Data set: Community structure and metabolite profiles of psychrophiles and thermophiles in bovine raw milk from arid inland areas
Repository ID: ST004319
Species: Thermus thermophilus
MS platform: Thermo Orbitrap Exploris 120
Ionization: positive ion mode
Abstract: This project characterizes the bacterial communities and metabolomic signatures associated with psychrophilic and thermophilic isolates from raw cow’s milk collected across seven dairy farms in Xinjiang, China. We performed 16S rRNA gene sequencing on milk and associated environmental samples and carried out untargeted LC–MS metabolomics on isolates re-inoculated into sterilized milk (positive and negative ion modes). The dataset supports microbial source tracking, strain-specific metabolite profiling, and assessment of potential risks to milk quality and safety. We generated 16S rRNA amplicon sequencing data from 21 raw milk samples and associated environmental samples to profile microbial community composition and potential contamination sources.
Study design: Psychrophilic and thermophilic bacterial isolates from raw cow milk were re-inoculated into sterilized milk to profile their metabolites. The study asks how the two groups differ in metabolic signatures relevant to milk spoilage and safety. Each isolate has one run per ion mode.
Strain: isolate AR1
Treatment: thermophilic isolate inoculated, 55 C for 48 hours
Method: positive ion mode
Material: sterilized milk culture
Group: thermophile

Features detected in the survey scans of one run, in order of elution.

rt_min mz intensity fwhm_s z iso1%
1.14 132.1021 7.0e5 2 1 6
1.14 159.9692 6.2e5 114 - -
1.14 164.9723 4.9e5 2 - -
1.19 158.0031 5.2e5 185 - -
1.19 100.5100 5.2e5 7 - -
1.20 111.0203 6.8e5 8 - -
1.21 118.0864 7.0e5 2 - -
1.22 100.5100 5.0e5 5 - -
1.24 116.0166 7.3e5 3 1 4
1.25 118.0864 7.1e5 3 - -
1.27 113.9638 2.1e6 13 - -
1.28 195.1228 6.9e5 3 1 9
1.28 217.1048 4.1e5 3 1 10
1.29 111.0203 6.1e5 2 - -
1.30 118.0863 7.1e5 4 - -
1.30 176.9721 6.4e5 137 - -
1.33 186.9565 1.1e6 157 - -
1.34 130.9666 6.0e5 124 1 2
1.35 100.5100 4.5e5 3 - -
1.35 243.1831 5.3e6 4 2 29
1.36 302.1965 1.3e6 3 1 16
1.36 118.0864 7.0e5 5 - -
1.37 158.9615 3.7e6 155 - -
1.37 141.9587 1.1e6 5 - -
1.37 110.0201 8.3e5 50 - -
1.37 111.0203 6.6e5 7 - -
1.42 148.9772 5.1e5 135 - -
1.42 171.9932 4.3e5 132 - -
1.43 100.5100 4.3e5 14 - -
1.45 111.0203 5.6e5 1 - -
1.46 118.0864 7.0e5 4 - -
1.51 221.1700 7.1e5 6 2 25
1.51 111.0203 5.1e5 2 - -
1.52 118.0863 6.6e5 1 - -
1.54 111.0203 4.9e5 2 - -
1.56 118.0863 6.9e5 4 - -
1.60 141.9587 1.1e6 12 - -
1.61 111.0203 4.7e5 3 - -
1.65 113.9638 2.0e6 2 - -
1.68 141.9588 1.1e6 13 - -
1.68 111.0203 4.5e5 4 - -
1.68 113.9638 1.9e6 5 - -
1.74 118.0864 7.1e5 13 - -
1.80 113.9638 1.9e6 146 - -
1.86 118.0864 7.1e5 1 - -
1.98 118.0864 7.2e5 12 - -
2.04 110.0201 6.3e5 8 - -
2.13 118.0864 7.6e5 4 - -
2.17 154.0420 1.5e6 6 1 9
2.17 141.9588 1.1e6 23 - -
2.17 200.0476 1.1e7 6 1 10
2.20 118.0864 8.0e5 4 - -
2.38 118.0864 7.2e5 6 - -
2.43 316.2123 6.5e5 11 - -
2.49 141.9588 8.8e5 12 - -
2.50 118.0864 6.9e5 3 - -
2.55 118.0864 7.2e5 3 - -
2.58 118.0864 7.4e5 3 - -
2.64 118.0864 7.1e5 5 - -
2.66 110.0201 6.0e5 34 - -
2.69 118.0864 7.0e5 1 - -
2.70 141.9587 8.5e5 2 - -
2.71 141.9588 8.3e5 1 - -
2.74 114.0915 5.8e6 6 1 7
2.75 141.9588 8.7e5 4 - -
2.77 110.0202 5.4e5 4 - -
2.79 118.0864 7.2e5 10 - -
2.81 110.0202 5.4e5 7 - -
2.83 141.9588 8.3e5 5 - -
2.90 110.0202 5.3e5 2 - -
2.93 110.0202 5.3e5 3 - -
2.94 141.9589 8.3e5 5 - -
3.03 110.0202 5.4e5 3 - -
3.04 141.9588 8.1e5 6 - -
3.09 141.9588 8.0e5 13 - -
3.11 118.0864 7.5e5 28 - -
3.13 110.0202 5.8e5 6 - -
3.21 110.0202 6.0e5 2 - -
3.34 110.0201 7.0e5 3 - -
3.36 256.8509 5.4e6 3 3 45
3.36 384.7727 3.9e6 4 2 47
3.37 141.9588 7.7e5 21 - -
3.38 242.1755 3.6e6 3 3 44
3.38 362.7596 1.4e6 3 2 46
3.39 316.2124 5.1e6 5 1 19
3.44 271.5263 5.9e5 4 3 47
3.44 406.7858 4.2e5 4 2 51
3.48 290.1896 6.3e5 5 3 49
3.48 434.7807 4.1e5 4 2 53
3.50 275.5142 4.5e5 2 3 57
3.52 110.0202 8.7e5 11 - -
3.53 171.0995 6.6e5 5 1 7
3.54 300.1992 4.5e6 3 2 34
3.54 599.3910 2.1e6 3 1 36
3.55 336.5684 5.7e5 10 - -
3.56 252.6781 8.3e5 9 2 22
3.56 111.0206 4.2e5 3 - -
3.56 272.1861 9.9e5 3 1 16
3.59 263.6847 1.2e6 11 - -
3.59 252.9289 5.2e5 10 - -
